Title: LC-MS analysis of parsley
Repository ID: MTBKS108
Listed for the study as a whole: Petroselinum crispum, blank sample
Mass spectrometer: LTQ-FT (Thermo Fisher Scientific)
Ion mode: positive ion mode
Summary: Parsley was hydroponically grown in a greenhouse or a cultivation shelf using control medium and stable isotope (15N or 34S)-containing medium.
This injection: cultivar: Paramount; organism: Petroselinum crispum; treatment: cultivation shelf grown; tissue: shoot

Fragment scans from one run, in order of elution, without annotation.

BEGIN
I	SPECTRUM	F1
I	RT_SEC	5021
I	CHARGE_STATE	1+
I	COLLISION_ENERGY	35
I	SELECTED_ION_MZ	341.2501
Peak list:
  323.257 / 100
  135.000 / 4
  247.262 / 4
  149.096 / 4
  121.057 / 3
  189.157 / 3
  160.952 / 3
  109.028 / 2
END

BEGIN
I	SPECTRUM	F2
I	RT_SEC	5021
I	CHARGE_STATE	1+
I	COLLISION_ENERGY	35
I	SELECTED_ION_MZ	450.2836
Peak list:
  432.978 / 100
  432.366 / 21
  338.370 / 14
  431.328 / 11
  337.359 / 8
  269.257 / 8
  251.218 / 5
  414.962 / 5
END

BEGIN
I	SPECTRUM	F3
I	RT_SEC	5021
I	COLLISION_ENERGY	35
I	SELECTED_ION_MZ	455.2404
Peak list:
  436.210 / 100
  313.318 / 51
  437.143 / 14
  314.286 / 8
  291.285 / 6
  393.165 / 3
END

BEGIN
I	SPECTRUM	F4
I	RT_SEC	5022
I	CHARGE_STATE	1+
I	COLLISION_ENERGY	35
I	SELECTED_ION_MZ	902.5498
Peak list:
  841.306 / 100
  883.886 / 24
  734.420 / 19
  767.204 / 19
  884.658 / 14
  655.751 / 13
  651.304 / 12
  755.481 / 10
  713.593 / 9
  709.566 / 9
  740.760 / 9
  803.264 / 9
  762.454 / 8
  580.120 / 8
END

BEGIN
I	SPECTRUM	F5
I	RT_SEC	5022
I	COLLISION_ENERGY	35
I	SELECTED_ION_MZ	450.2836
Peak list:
  432.907 / 100
  338.412 / 10
  431.243 / 10
  269.055 / 9
  337.392 / 7
  251.125 / 4
END

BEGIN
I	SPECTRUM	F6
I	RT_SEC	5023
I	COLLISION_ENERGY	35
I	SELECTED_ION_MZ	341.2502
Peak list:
  323.223 / 100
  135.098 / 3
  161.163 / 3
  245.121 / 3
  299.292 / 3
  121.056 / 3
  109.030 / 2
  175.073 / 2
END

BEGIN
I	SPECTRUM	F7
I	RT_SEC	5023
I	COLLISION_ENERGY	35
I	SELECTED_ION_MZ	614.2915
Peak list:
  596.433 / 100
  595.220 / 66
  529.440 / 30
  328.165 / 20
  553.458 / 19
  597.605 / 17
  463.279 / 16
  577.557 / 15
  425.274 / 15
  521.271 / 15
  335.305 / 14
  468.474 / 13
  471.378 / 13
  350.317 / 12
END

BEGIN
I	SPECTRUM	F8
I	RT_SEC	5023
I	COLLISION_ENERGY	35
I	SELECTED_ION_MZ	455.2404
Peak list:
  436.173 / 100
  313.324 / 47
  437.232 / 21
  314.379 / 11
  291.287 / 5
  393.243 / 3
END

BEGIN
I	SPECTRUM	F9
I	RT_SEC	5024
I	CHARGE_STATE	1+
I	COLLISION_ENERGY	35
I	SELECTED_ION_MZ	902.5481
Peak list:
  841.645 / 100
  884.064 / 93
  767.807 / 61
  857.846 / 51
  854.826 / 30
  885.605 / 27
  732.091 / 25
  817.289 / 24
  760.751 / 23
  571.332 / 22
  664.490 / 22
  601.585 / 21
  894.148 / 20
  830.722 / 20
END

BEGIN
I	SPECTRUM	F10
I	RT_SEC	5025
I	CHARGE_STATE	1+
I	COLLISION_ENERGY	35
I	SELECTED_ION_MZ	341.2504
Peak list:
  323.282 / 100
  247.257 / 5
  135.059 / 4
  161.013 / 3
  120.998 / 3
  149.066 / 3
  175.091 / 2
  231.181 / 2
  305.259 / 2
  203.096 / 2
  189.124 / 2
END

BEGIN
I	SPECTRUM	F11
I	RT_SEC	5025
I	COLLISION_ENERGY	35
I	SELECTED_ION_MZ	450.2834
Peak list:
  433.090 / 100
  338.317 / 16
  432.357 / 15
  269.156 / 9
  337.331 / 8
  251.242 / 5
  413.893 / 3
  414.955 / 2
END

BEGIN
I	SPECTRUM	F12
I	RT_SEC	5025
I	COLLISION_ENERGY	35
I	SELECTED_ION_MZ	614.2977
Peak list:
  595.330 / 100
  596.371 / 68
  577.431 / 35
  353.271 / 27
  539.188 / 25
  553.498 / 22
  527.423 / 19
  555.253 / 19
  479.009 / 18
  597.603 / 18
  523.447 / 17
  567.776 / 16
  425.324 / 16
  399.426 / 16
END

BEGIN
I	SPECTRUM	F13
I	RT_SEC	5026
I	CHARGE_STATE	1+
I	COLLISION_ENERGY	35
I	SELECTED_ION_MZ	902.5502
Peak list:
  883.705 / 100
  767.600 / 84
  884.683 / 60
  743.733 / 53
  887.209 / 50
  572.164 / 48
  867.498 / 47
  791.738 / 40
  823.798 / 40
  859.059 / 39
  544.565 / 38
  774.279 / 35
  832.522 / 33
  872.468 / 32
END

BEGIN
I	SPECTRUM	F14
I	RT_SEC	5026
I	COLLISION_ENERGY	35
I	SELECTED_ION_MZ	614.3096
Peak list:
  595.530 / 100
  596.509 / 63
  553.296 / 34
  425.452 / 29
  244.272 / 26
  583.862 / 26
  577.422 / 26
  413.916 / 25
  325.123 / 25
  581.564 / 24
  369.338 / 20
  554.826 / 20
  497.206 / 20
  326.981 / 19
END

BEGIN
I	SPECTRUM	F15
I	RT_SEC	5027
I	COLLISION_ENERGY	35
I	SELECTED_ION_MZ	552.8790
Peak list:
  507.101 / 100
  534.520 / 74
  535.500 / 54
  525.029 / 21
  365.791 / 18
  509.842 / 15
  517.370 / 15
  397.085 / 12
  465.518 / 12
  516.533 / 10
  519.813 / 10
  492.456 / 9
  451.333 / 9
  440.262 / 9
END

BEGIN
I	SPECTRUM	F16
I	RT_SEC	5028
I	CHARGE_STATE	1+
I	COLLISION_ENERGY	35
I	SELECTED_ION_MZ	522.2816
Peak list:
  337.292 / 100
  503.426 / 74
  504.421 / 30
  184.042 / 22
  185.133 / 6
END

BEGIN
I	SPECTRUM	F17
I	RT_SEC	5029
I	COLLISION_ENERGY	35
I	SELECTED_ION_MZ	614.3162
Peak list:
  596.327 / 100
  595.334 / 71
  553.421 / 33
  568.374 / 28
  441.440 / 27
  581.434 / 26
  597.340 / 23
  355.299 / 22
  609.998 / 17
  525.238 / 17
  479.959 / 16
  349.239 / 15
  449.444 / 14
  493.534 / 13
END

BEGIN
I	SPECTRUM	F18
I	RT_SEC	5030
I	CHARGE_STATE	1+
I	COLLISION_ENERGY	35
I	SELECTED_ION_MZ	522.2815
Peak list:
  337.385 / 100
  503.416 / 47
  504.412 / 18
  183.943 / 13
  185.172 / 4
END

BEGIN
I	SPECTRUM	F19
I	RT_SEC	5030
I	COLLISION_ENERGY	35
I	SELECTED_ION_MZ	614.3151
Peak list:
  596.254 / 100
  595.464 / 96
  539.466 / 39
  567.563 / 30
  577.369 / 23
  309.357 / 23
  587.195 / 22
  525.425 / 21
  604.450 / 21
  500.529 / 20
  475.130 / 19
  434.872 / 18
  291.684 / 18
  467.551 / 17
END

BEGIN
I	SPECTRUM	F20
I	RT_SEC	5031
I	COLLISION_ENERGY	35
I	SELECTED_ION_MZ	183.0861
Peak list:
  164.997 / 100
  147.028 / 62
  128.994 / 12
  141.892 / 9
  111.040 / 4
  155.064 / 4
  123.076 / 3
  69.064 / 3
  168.072 / 2
  136.977 / 2
  99.075 / 2
  140.973 / 2
END

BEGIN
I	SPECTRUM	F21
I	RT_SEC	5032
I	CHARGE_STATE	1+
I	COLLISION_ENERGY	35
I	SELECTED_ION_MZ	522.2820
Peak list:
  337.302 / 100
  503.438 / 39
  504.333 / 19
  184.051 / 10
  185.064 / 3
END

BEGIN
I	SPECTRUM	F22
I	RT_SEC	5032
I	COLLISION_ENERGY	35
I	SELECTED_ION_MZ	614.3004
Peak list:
  595.481 / 100
  596.404 / 90
  577.404 / 40
  597.196 / 39
  482.874 / 36
  417.378 / 27
  555.246 / 26
  467.265 / 26
  466.183 / 25
  369.302 / 24
  541.937 / 24
  503.432 / 20
  428.324 / 20
  497.137 / 19
END

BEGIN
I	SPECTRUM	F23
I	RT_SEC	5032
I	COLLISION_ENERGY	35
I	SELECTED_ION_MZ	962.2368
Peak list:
  839.470 / 100
  900.400 / 96
  943.329 / 33
  882.312 / 29
  879.421 / 15
  943.987 / 13
  630.400 / 13
  624.308 / 13
  817.397 / 12
  405.164 / 10
  915.960 / 10
  857.638 / 8
  922.003 / 8
  611.380 / 7
END

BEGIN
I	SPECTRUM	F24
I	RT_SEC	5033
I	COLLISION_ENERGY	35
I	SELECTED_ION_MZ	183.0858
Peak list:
  165.021 / 100
  147.016 / 64
  129.051 / 12
  141.948 / 9
  123.110 / 4
  68.953 / 4
  110.891 / 3
  138.953 / 3
  155.070 / 3
  141.054 / 3
END

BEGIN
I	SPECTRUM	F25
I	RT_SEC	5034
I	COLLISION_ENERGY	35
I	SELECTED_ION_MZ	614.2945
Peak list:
  595.593 / 100
  596.503 / 65
  605.181 / 30
  555.482 / 28
  578.432 / 28
  556.347 / 26
  369.114 / 25
  554.398 / 24
  311.383 / 22
  553.658 / 20
  583.392 / 20
  563.552 / 20
  569.261 / 18
  441.322 / 16
END

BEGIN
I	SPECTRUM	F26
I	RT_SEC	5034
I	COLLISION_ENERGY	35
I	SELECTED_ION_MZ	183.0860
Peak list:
  165.040 / 100
  146.955 / 62
  128.971 / 9
  141.947 / 8
  68.973 / 4
  123.078 / 4
  98.925 / 4
  111.056 / 4
  155.071 / 3
  137.125 / 3
  141.006 / 2
END

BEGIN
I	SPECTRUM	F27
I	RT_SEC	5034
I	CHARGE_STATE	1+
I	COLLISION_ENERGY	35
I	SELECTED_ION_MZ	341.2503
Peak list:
  325.348 / 100
  324.263 / 49
  245.214 / 45
  177.104 / 28
  243.217 / 8
  307.314 / 8
  227.159 / 8
  149.135 / 7
  287.251 / 6
  259.014 / 6
  191.180 / 6
  163.132 / 6
  269.124 / 5
  207.192 / 4
END

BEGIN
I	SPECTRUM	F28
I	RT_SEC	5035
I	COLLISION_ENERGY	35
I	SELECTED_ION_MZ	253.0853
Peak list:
  150.994 / 100
  235.229 / 45
  225.193 / 44
  238.196 / 22
  129.039 / 12
  195.139 / 10
  196.998 / 10
  217.221 / 9
  211.201 / 9
  193.231 / 8
  175.009 / 8
  169.115 / 7
  108.878 / 6
  151.854 / 6
END

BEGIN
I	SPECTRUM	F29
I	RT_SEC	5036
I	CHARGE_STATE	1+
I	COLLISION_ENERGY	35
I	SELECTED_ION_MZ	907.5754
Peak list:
  454.269 / 100
  313.380 / 25
  888.922 / 24
  889.572 / 21
  871.604 / 21
  765.709 / 12
  597.511 / 12
  836.474 / 11
  755.427 / 11
  619.913 / 10
  576.439 / 10
  660.021 / 9
  607.122 / 8
  859.300 / 8
END

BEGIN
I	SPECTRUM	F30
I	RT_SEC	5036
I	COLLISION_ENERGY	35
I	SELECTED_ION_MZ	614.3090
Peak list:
  595.423 / 100
  567.482 / 37
  596.444 / 24
  553.724 / 16
  347.284 / 16
  331.250 / 15
  569.478 / 15
  435.212 / 15
  581.558 / 15
  583.998 / 14
  525.640 / 13
  383.240 / 13
  539.584 / 13
  419.513 / 12
END

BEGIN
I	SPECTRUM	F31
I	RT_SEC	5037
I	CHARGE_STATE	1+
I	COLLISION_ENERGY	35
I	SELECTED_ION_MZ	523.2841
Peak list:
  338.333 / 100
  337.327 / 42
  505.315 / 23
  504.394 / 20
  184.079 / 4
  507.683 / 2
  463.548 / 2
END

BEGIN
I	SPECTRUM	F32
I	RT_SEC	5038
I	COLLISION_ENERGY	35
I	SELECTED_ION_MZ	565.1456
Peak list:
  271.107 / 100
  433.144 / 41
  547.321 / 29
  546.480 / 14
  403.243 / 7
  356.950 / 5
  421.258 / 4
  479.804 / 4
  505.425 / 3
  367.658 / 3
  268.710 / 3
  464.498 / 3
  382.270 / 3
  393.230 / 2
END

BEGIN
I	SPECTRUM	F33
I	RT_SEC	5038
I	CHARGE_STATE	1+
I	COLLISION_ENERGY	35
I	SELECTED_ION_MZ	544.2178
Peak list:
  241.129 / 100
  301.105 / 82
  525.430 / 69
  526.479 / 67
  191.035 / 43
  269.021 / 28
  509.067 / 21
  476.824 / 21
  207.999 / 15
  508.307 / 14
  245.128 / 14
  203.150 / 11
  275.138 / 10
  484.497 / 10
END

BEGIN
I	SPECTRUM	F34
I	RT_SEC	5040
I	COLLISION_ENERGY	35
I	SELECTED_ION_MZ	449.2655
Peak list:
  337.379 / 100
  431.180 / 57
  169.050 / 9
  440.017 / 4
  391.259 / 4
  375.239 / 2
  405.122 / 2
  432.123 / 2
  389.305 / 2
  413.280 / 2
END

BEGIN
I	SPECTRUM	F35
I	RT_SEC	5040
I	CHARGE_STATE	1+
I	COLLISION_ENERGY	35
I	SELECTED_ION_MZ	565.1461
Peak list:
  271.133 / 100
  433.149 / 39
  546.642 / 27
  547.416 / 24
  368.143 / 7
  357.067 / 5
  479.561 / 4
  300.964 / 3
  351.197 / 3
  490.321 / 3
  449.464 / 3
  367.005 / 3
  529.199 / 2
  453.240 / 2
END

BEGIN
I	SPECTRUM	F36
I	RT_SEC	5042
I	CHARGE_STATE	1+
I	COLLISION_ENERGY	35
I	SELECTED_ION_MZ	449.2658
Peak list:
  337.315 / 100
  431.098 / 67
  168.975 / 10
  263.191 / 5
  245.231 / 4
  391.336 / 3
  413.367 / 3
  389.438 / 3
  187.027 / 3
  403.117 / 2
  405.021 / 2
  287.216 / 2
END

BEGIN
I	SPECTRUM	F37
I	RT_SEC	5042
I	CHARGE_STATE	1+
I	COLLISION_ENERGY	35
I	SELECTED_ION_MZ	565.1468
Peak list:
  271.060 / 100
  433.180 / 52
  547.328 / 40
  546.489 / 17
  367.973 / 6
  480.150 / 5
  357.144 / 5
  403.242 / 4
  505.546 / 4
  504.915 / 4
  393.145 / 3
  282.911 / 3
  415.159 / 3
  529.421 / 3
END

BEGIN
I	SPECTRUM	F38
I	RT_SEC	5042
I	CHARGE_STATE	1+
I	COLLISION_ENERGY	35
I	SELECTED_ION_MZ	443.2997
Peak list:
  425.181 / 100
  407.298 / 40
  261.320 / 21
  279.288 / 15
  397.158 / 9
  371.393 / 8
  389.330 / 4
  401.230 / 3
  384.957 / 2
  381.426 / 2
  163.038 / 2
  311.056 / 2
  425.830 / 2
END

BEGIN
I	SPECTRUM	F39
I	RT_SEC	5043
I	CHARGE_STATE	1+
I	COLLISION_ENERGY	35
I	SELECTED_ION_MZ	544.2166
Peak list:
  301.033 / 100
  241.123 / 97
  525.404 / 66
  526.467 / 49
  191.065 / 45
  268.990 / 34
  509.190 / 31
  508.500 / 24
  477.205 / 20
  275.072 / 20
  235.085 / 13
  208.105 / 13
  247.162 / 10
  203.015 / 9
END

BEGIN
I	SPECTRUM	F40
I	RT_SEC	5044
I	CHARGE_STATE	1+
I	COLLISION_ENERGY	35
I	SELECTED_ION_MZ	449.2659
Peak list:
  337.356 / 100
  431.064 / 65
  263.309 / 8
  169.036 / 7
  245.234 / 5
  413.401 / 4
  391.420 / 3
  187.092 / 3
  385.193 / 3
  408.090 / 3
  432.084 / 3
  279.320 / 3
  376.425 / 2
END

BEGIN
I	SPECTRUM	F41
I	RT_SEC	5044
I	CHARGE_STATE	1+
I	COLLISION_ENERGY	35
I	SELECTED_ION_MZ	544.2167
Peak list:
  241.096 / 100
  301.109 / 93
  526.547 / 57
  525.417 / 51
  191.055 / 44
  509.144 / 35
  477.099 / 30
  268.941 / 18
  275.164 / 15
  508.334 / 14
  203.037 / 9
  498.333 / 7
  457.265 / 7
  481.129 / 7
END

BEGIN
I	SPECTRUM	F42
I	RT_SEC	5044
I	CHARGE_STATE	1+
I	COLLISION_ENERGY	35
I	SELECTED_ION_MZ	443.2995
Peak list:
  425.173 / 100
  407.385 / 41
  397.249 / 17
  261.203 / 17
  371.303 / 8
  389.233 / 4
  243.198 / 4
  295.004 / 3
  164.982 / 3
  241.187 / 2
  396.394 / 2
  355.073 / 2
  320.996 / 2
  383.442 / 2
END

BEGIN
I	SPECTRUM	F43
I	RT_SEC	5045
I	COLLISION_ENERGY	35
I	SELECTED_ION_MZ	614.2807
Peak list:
  595.391 / 100
  596.397 / 48
  473.748 / 25
  555.484 / 21
  366.366 / 19
  569.408 / 19
  578.630 / 17
  554.147 / 13
  470.924 / 13
  501.310 / 13
  462.199 / 13
  590.829 / 13
  552.455 / 13
  581.218 / 12
END

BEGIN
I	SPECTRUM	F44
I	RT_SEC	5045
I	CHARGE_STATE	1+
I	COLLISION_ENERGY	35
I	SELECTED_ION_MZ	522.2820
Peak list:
  338.413 / 100
  337.255 / 34
  505.280 / 21
  504.376 / 13
  263.176 / 2
END

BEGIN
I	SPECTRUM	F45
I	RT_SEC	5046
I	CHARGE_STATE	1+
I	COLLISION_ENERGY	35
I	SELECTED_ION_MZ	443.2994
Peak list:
  425.294 / 100
  407.395 / 51
  261.155 / 20
  279.256 / 14
  397.104 / 9
  389.280 / 8
  353.429 / 6
  243.230 / 6
  371.334 / 5
  385.321 / 5
  411.214 / 4
  253.109 / 3
  368.968 / 3
  404.803 / 3
END

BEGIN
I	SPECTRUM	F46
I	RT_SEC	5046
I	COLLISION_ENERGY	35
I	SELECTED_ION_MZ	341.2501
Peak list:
  323.265 / 100
  243.201 / 8
  247.286 / 7
  121.067 / 5
  135.161 / 5
  231.262 / 4
  217.185 / 4
  305.301 / 4
  203.125 / 3
  149.137 / 3
  259.186 / 3
  161.049 / 2
  109.062 / 2
END

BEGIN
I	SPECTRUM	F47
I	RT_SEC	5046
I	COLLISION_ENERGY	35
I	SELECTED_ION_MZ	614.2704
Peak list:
  595.417 / 100
  596.504 / 65
  576.935 / 24
  581.329 / 21
  486.313 / 20
  582.455 / 20
  483.306 / 20
  423.297 / 18
  604.758 / 15
  503.324 / 14
  574.374 / 14
  459.418 / 14
  555.947 / 13
  429.021 / 12
END

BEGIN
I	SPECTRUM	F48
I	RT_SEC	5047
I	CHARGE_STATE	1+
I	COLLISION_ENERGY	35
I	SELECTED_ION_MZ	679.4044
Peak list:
  661.652 / 100
  519.471 / 69
  520.528 / 37
  660.807 / 32
  517.509 / 29
  535.297 / 19
  625.586 / 16
  537.328 / 15
  607.522 / 15
  538.531 / 14
  647.470 / 12
  479.506 / 12
  437.225 / 11
  536.264 / 11
END

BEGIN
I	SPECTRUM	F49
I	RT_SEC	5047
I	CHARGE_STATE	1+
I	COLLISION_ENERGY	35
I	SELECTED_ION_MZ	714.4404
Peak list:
  696.584 / 100
  695.602 / 59
  363.402 / 35
  528.789 / 33
  443.054 / 32
  678.416 / 31
  661.082 / 30
  621.680 / 29
  573.500 / 28
  635.192 / 28
  668.076 / 26
  600.653 / 25
  626.403 / 23
  579.532 / 21
END

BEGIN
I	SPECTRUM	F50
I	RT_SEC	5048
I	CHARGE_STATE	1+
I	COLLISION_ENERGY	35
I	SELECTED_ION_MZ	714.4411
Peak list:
  696.545 / 100
  661.526 / 50
  695.784 / 34
  573.648 / 34
  681.930 / 33
  670.340 / 30
  481.285 / 29
  549.286 / 28
  697.714 / 24
  458.685 / 23
  607.320 / 21
  653.240 / 21
  477.368 / 16
  588.633 / 14
END

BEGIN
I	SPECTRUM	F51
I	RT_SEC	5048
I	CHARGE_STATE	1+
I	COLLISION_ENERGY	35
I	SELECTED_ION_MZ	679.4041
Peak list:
  519.479 / 100
  661.454 / 79
  520.586 / 39
  660.497 / 32
  517.396 / 27
  537.390 / 23
  633.563 / 17
  337.188 / 16
  643.518 / 15
  309.127 / 15
  240.166 / 15
  499.366 / 14
  465.202 / 12
  586.816 / 11
END

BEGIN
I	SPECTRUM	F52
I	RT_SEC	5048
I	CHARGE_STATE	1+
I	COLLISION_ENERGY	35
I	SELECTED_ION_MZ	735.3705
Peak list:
  717.472 / 100
  507.421 / 85
  642.560 / 85
  716.475 / 76
  600.729 / 60
  572.672 / 38
  691.278 / 34
  675.550 / 31
  661.518 / 28
  685.750 / 27
  698.483 / 27
  339.174 / 26
  363.348 / 25
  485.006 / 25
END

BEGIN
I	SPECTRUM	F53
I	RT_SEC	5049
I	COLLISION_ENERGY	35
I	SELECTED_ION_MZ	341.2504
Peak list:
  323.193 / 100
  243.186 / 12
  247.256 / 6
  135.162 / 5
  217.127 / 4
  121.044 / 4
  245.168 / 3
  305.335 / 3
  149.143 / 3
  203.098 / 3
  231.131 / 3
  137.045 / 3
  313.248 / 2
  259.106 / 2
END

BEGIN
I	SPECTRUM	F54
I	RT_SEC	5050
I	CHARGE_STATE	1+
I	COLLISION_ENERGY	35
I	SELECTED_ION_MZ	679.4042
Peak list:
  661.553 / 100
  519.367 / 97
  520.560 / 77
  660.448 / 47
  537.544 / 40
  337.116 / 28
  643.634 / 16
  517.462 / 13
  415.319 / 11
  630.541 / 10
  257.123 / 9
  565.626 / 8
  491.526 / 8
  401.885 / 7
END

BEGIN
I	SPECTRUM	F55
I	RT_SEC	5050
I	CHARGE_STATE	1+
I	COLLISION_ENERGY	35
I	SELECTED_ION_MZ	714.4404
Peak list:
  661.479 / 100
  695.853 / 92
  696.742 / 74
  517.507 / 66
  461.244 / 41
  544.653 / 40
  409.377 / 35
  450.351 / 33
  526.425 / 31
  679.502 / 31
  623.132 / 29
  697.542 / 27
  485.913 / 26
  573.538 / 26
END

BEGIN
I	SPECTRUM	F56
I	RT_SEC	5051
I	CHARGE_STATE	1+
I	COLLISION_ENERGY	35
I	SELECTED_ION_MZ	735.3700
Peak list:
  717.490 / 100
  507.330 / 90
  642.466 / 73
  601.586 / 68
  716.543 / 56
  691.479 / 49
  660.602 / 43
  684.819 / 40
  653.906 / 38
  485.422 / 33
  424.501 / 33
  674.650 / 32
  663.370 / 32
  705.571 / 30
END

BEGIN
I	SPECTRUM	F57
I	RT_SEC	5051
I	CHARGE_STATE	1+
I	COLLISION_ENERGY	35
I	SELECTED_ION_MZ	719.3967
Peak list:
  491.361 / 100
  469.400 / 28
END

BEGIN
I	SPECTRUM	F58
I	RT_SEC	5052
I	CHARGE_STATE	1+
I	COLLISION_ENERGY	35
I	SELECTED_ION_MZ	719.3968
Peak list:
  491.355 / 100
  469.279 / 27
  557.489 / 2
END

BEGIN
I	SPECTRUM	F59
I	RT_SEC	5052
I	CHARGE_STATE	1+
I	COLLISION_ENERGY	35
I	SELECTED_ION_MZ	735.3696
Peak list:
  716.429 / 100
  507.351 / 81
  717.439 / 68
  691.619 / 37
  485.230 / 28
  642.568 / 27
  689.363 / 19
  479.470 / 19
  601.094 / 18
  563.741 / 16
  711.829 / 15
  703.546 / 13
  513.305 / 13
  547.121 / 13
END

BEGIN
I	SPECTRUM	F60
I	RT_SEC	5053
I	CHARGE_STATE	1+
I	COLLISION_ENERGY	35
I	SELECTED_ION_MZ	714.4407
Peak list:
  697.043 / 100
  697.761 / 66
  662.416 / 43
  573.542 / 40
  648.554 / 26
  559.634 / 25
  668.376 / 24
  679.479 / 24
  605.496 / 24
  517.333 / 20
  705.973 / 20
  442.133 / 18
  669.568 / 18
  538.542 / 18
END

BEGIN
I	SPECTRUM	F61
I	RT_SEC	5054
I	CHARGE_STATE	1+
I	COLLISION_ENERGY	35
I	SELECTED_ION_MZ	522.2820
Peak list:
  337.295 / 100
  504.376 / 12
  503.507 / 11
  184.030 / 2
END

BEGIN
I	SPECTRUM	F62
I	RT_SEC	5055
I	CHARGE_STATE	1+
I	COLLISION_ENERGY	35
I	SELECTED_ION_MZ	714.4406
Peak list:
  697.612 / 100
  696.873 / 78
  517.490 / 24
  667.334 / 19
  571.770 / 18
  639.660 / 18
  547.265 / 18
  655.702 / 18
  573.688 / 17
  499.187 / 17
  687.529 / 17
  645.638 / 15
  585.114 / 15
  671.608 / 15
END

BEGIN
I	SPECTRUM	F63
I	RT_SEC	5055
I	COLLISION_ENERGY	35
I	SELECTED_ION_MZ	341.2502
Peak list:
  323.320 / 100
  243.218 / 11
  135.027 / 5
  217.094 / 4
  305.278 / 4
  259.206 / 3
  231.155 / 3
  149.141 / 3
  121.028 / 3
  163.099 / 2
  203.128 / 2
  299.246 / 2
END

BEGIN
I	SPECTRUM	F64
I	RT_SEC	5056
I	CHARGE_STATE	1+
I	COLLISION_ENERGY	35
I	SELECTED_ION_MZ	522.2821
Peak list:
  337.314 / 100
  504.360 / 13
  503.461 / 13
  184.087 / 3
END

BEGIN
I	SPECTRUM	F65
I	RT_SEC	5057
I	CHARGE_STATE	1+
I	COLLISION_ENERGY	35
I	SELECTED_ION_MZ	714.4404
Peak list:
  696.898 / 100
  671.251 / 85
  573.500 / 61
  697.583 / 54
  615.542 / 45
  589.372 / 42
  637.134 / 36
  669.136 / 33
  655.462 / 31
  525.529 / 28
  653.330 / 27
  385.114 / 26
  403.479 / 24
  430.284 / 24
END

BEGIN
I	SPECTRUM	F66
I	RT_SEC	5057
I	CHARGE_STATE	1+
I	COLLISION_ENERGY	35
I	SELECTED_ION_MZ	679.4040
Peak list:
  520.430 / 100
  662.413 / 44
  661.440 / 29
  521.557 / 22
  518.397 / 22
  644.080 / 20
  519.352 / 15
  538.159 / 14
  349.173 / 9
  228.752 / 9
  634.853 / 8
  488.302 / 8
  283.234 / 8
  539.391 / 7
END

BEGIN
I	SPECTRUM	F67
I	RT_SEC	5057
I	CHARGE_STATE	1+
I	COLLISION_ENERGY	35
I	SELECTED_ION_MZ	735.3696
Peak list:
  718.616 / 100
  717.496 / 96
  507.348 / 52
  485.255 / 46
  508.570 / 37
  486.359 / 30
  661.555 / 29
  549.253 / 20
  381.061 / 17
  594.557 / 17
  407.210 / 16
  491.400 / 15
  457.288 / 15
  564.464 / 15
END

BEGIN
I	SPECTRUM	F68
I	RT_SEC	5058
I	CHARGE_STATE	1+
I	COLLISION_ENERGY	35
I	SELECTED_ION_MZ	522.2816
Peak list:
  337.325 / 100
  503.475 / 14
  504.321 / 13
  184.105 / 4
END

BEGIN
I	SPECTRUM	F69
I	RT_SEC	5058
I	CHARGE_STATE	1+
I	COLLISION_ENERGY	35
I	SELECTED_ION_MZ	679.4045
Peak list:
  520.557 / 100
  662.639 / 59
  661.691 / 33
  538.298 / 24
  521.590 / 18
  518.410 / 15
  536.731 / 15
  643.384 / 15
  644.691 / 13
  648.384 / 13
  307.223 / 11
  613.583 / 9
  337.150 / 8
  519.242 / 8
END

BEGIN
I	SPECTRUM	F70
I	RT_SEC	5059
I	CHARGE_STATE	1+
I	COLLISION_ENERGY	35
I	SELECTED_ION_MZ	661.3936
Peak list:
  643.555 / 100
  625.345 / 69
  499.430 / 52
  642.923 / 49
  517.416 / 48
  411.229 / 36
  211.130 / 34
  587.563 / 21
  607.724 / 20
  341.338 / 18
  267.195 / 17
  349.341 / 16
  355.068 / 16
  589.849 / 15
END

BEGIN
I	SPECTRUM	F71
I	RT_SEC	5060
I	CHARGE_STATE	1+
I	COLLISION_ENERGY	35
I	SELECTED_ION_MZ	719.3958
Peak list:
  491.372 / 100
  492.499 / 31
  469.336 / 27
  470.396 / 6
  675.437 / 2
END

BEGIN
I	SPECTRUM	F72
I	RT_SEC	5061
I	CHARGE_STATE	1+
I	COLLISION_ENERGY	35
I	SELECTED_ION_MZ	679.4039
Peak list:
  520.500 / 100
  662.535 / 43
  521.455 / 35
  538.378 / 29
  661.451 / 24
  338.264 / 19
  519.882 / 14
  519.196 / 12
  239.180 / 11
  518.353 / 11
  643.789 / 10
  636.237 / 10
  625.437 / 9
  257.176 / 8
END

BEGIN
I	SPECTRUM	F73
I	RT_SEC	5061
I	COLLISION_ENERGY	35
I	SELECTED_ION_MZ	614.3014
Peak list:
  596.379 / 100
  595.416 / 91
  577.343 / 44
  553.701 / 26
  597.422 / 25
  384.923 / 22
  532.904 / 20
  547.437 / 19
  507.885 / 17
  565.282 / 16
  539.495 / 15
  521.726 / 15
  523.579 / 14
  563.656 / 14
END

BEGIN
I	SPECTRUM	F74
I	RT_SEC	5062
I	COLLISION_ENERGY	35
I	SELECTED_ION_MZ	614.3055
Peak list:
  595.489 / 100
  596.501 / 72
  499.055 / 37
  561.145 / 31
  581.336 / 26
  558.914 / 25
  465.294 / 23
  549.580 / 20
  483.294 / 19
  205.060 / 18
  569.496 / 17
  433.255 / 16
  582.007 / 16
  565.515 / 16
END

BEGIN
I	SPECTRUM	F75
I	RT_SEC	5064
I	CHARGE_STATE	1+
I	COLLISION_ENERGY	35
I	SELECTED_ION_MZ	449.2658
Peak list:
  337.354 / 100
  431.193 / 63
  263.299 / 7
  168.977 / 6
  391.327 / 4
  385.267 / 4
  245.218 / 4
  439.524 / 3
  266.912 / 3
  413.486 / 3
  187.023 / 2
  389.345 / 2
  376.318 / 2
  266.131 / 2
END

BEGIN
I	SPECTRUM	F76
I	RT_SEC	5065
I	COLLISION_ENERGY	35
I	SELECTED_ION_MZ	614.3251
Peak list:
  595.536 / 100
  596.456 / 99
  581.373 / 25
  571.386 / 18
  485.177 / 18
  568.392 / 16
  436.511 / 16
  537.681 / 14
  441.316 / 13
  554.445 / 13
  500.716 / 13
  583.644 / 12
  415.246 / 12
  586.556 / 12
END

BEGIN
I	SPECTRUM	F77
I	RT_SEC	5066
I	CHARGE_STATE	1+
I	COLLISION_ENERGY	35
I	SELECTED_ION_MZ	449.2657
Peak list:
  337.298 / 100
  431.243 / 53
  430.519 / 14
  168.948 / 9
  263.232 / 6
  413.231 / 4
  266.862 / 4
  403.251 / 3
  245.262 / 3
  408.229 / 3
  421.315 / 2
  283.107 / 2
  351.297 / 2
  391.210 / 2
END

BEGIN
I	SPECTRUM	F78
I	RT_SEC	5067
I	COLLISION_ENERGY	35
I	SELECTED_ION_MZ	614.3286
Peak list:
  595.425 / 100
  596.450 / 77
  597.227 / 37
  411.411 / 27
  541.583 / 22
  470.424 / 21
  569.424 / 18
  604.671 / 18
  555.379 / 15
  247.048 / 14
  441.168 / 14
  437.967 / 14
  577.653 / 14
  567.617 / 14
END

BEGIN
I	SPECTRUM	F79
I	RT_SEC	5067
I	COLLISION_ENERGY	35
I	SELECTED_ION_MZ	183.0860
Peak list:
  164.988 / 100
  146.976 / 56
  141.891 / 11
  129.053 / 10
  68.997 / 4
  110.971 / 3
  123.094 / 3
  98.992 / 3
END

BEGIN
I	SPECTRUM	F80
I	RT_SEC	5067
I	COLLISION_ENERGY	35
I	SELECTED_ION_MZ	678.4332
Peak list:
  519.513 / 100
  660.482 / 18
  337.372 / 15
  239.272 / 12
  537.476 / 9
  257.190 / 7
  536.859 / 6
  659.810 / 6
  617.226 / 5
  635.227 / 5
  645.917 / 3
  661.372 / 2
END

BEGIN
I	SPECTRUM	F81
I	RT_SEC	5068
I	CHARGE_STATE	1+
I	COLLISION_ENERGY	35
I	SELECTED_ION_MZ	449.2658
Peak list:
  337.358 / 100
  431.398 / 48
  169.002 / 9
  263.227 / 6
  267.118 / 4
  245.218 / 4
  417.170 / 3
  413.282 / 3
  389.396 / 3
  403.448 / 3
  319.348 / 2
  375.261 / 2
  391.373 / 2
  351.248 / 2
END

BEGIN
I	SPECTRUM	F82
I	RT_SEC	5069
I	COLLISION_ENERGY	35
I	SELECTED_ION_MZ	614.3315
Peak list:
  595.531 / 100
  596.519 / 73
  553.610 / 26
  521.433 / 24
  581.984 / 18
  577.401 / 16
  261.233 / 14
  529.557 / 14
  591.183 / 13
  528.216 / 12
  554.565 / 12
  579.488 / 12
  578.882 / 11
  361.083 / 11
END

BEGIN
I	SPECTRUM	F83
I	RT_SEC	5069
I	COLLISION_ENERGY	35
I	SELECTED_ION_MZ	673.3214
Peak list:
  655.459 / 100
  629.443 / 26
  623.351 / 25
  595.306 / 20
  641.435 / 19
  654.811 / 16
  630.423 / 16
  584.419 / 14
  600.395 / 10
  585.349 / 9
  656.503 / 9
  613.510 / 8
  596.511 / 8
  658.465 / 6
END

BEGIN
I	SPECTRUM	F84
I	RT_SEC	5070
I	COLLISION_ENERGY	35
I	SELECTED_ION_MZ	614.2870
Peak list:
  595.393 / 100
  596.334 / 59
  569.486 / 16
  590.855 / 16
  441.497 / 15
  434.144 / 15
  553.410 / 13
  568.156 / 12
  577.624 / 11
  311.203 / 11
  425.339 / 10
  515.321 / 10
  517.464 / 10
  429.390 / 10
END

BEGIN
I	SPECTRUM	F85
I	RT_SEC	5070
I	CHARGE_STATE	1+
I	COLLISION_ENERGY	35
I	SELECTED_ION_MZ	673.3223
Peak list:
  655.402 / 100
  623.366 / 21
  641.411 / 21
  629.327 / 20
  630.418 / 17
  595.395 / 17
  584.454 / 11
  585.478 / 9
  658.453 / 9
  656.435 / 9
  613.387 / 7
  583.714 / 6
  600.437 / 6
  596.444 / 5
END

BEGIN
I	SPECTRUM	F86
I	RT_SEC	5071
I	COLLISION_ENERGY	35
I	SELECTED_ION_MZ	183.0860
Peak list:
  164.971 / 100
  146.968 / 55
  128.937 / 11
  141.988 / 10
  68.927 / 4
  122.941 / 3
  111.040 / 3
  155.015 / 3
  99.037 / 3
  136.922 / 3
END

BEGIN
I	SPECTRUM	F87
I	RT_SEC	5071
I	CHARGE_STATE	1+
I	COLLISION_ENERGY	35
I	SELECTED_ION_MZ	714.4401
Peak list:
  696.668 / 100
  542.370 / 50
  543.081 / 49
  630.710 / 44
  235.266 / 41
  514.723 / 39
  288.203 / 38
  588.491 / 36
  401.493 / 34
  585.906 / 33
  661.749 / 32
  603.476 / 32
  516.980 / 30
  287.275 / 28
END

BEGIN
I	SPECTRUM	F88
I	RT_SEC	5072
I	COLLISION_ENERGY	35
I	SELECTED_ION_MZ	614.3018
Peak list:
  595.501 / 100
  596.510 / 68
  281.193 / 19
  403.302 / 13
  368.939 / 11
  553.124 / 11
  347.326 / 9
  563.463 / 9
  551.155 / 9
  556.802 / 9
  597.525 / 9
  569.651 / 9
  489.883 / 9
  577.243 / 9
END

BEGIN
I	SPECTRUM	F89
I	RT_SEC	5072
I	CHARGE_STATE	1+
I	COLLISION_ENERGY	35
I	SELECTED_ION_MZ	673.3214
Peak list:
  655.453 / 100
  629.422 / 24
  641.342 / 21
  595.374 / 20
  623.417 / 20
  584.385 / 17
  613.395 / 13
  630.529 / 13
  585.433 / 11
  656.452 / 10
  600.395 / 8
  658.527 / 7
  596.375 / 7
  654.408 / 6
END

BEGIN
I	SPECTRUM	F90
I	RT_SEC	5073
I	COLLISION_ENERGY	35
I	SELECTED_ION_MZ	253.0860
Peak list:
  151.031 / 100
  235.067 / 58
  225.223 / 31
  217.193 / 17
  211.042 / 15
  238.032 / 14
  128.995 / 12
  193.184 / 11
  197.209 / 10
  212.058 / 10
  140.923 / 8
  207.176 / 8
  178.951 / 8
  151.873 / 6
END

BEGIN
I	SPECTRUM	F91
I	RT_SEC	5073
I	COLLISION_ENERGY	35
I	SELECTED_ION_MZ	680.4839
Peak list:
  662.720 / 100
  301.125 / 34
  521.504 / 32
  636.249 / 32
  661.869 / 31
  531.534 / 29
  519.764 / 24
  501.521 / 21
  559.663 / 20
  539.017 / 18
  603.753 / 16
  520.559 / 15
  622.631 / 14
  551.824 / 14
END
